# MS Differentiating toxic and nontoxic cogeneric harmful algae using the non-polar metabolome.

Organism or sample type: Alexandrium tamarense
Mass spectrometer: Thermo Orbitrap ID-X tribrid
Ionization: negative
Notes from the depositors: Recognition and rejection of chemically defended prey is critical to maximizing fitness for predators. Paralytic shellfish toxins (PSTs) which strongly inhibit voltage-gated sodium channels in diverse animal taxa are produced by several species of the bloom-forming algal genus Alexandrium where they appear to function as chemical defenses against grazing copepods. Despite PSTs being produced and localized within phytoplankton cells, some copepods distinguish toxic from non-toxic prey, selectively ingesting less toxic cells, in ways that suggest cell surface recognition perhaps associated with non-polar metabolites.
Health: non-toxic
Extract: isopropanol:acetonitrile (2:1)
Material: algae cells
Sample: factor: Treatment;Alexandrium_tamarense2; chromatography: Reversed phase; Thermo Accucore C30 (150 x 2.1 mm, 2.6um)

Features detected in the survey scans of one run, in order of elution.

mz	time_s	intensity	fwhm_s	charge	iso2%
958.567	184	1.3e5	2	1	-
757.450	184	1.3e5	3	-	-
273.017	184	1.3e5	4	-	-
387.026	184	1.2e5	11	-	-
308.998	184	1.2e5	11	-	-
355.019	184	1.1e5	6	-	-
213.015	184	1.1e5	2	-	-
709.490	184	1.1e5	10	-	-
433.012	184	1.0e5	12	-	-
881.509	184	1.0e5	4	1	-
957.636	184	1.0e5	4	-	-
781.478	185	6.4e5	4	1	-
764.436	185	6.4e5	3	1	31
641.463	185	2.2e5	7	1	-
860.549	185	1.6e5	5	1	-
479.448	185	1.6e5	4	-	-
715.455	185	1.4e5	4	-	-
567.499	185	1.4e5	14	-	-
502.355	185	1.4e5	3	-	-
672.497	185	1.4e5	4	1	-
802.548	185	1.4e5	3	-	-
805.467	185	1.3e5	3	-	-
957.704	185	1.2e5	3	1	-
945.472	185	1.2e5	3	-	-
663.401	185	1.1e5	3	-	-
667.498	185	1.0e5	6	-	-
499.320	185	1.0e5	3	-	-
792.473	185	2.0e5	3	1	-
803.441	185	1.8e5	5	1	-
1687.090	185	1.7e5	4	1	-
1612.008	185	1.4e5	3	1	-
1072.520	185	1.2e5	4	-	-
323.013	185	1.2e5	7	-	-
668.466	185	1.1e5	3	-	-
687.480	185	1.1e5	2	-	-
804.481	185	1.0e5	3	-	-
791.511	186	4.4e5	7	1	17
1543.056	186	3.3e5	3	1	53
678.495	186	3.1e5	4	1	-
702.472	186	1.8e5	4	1	32
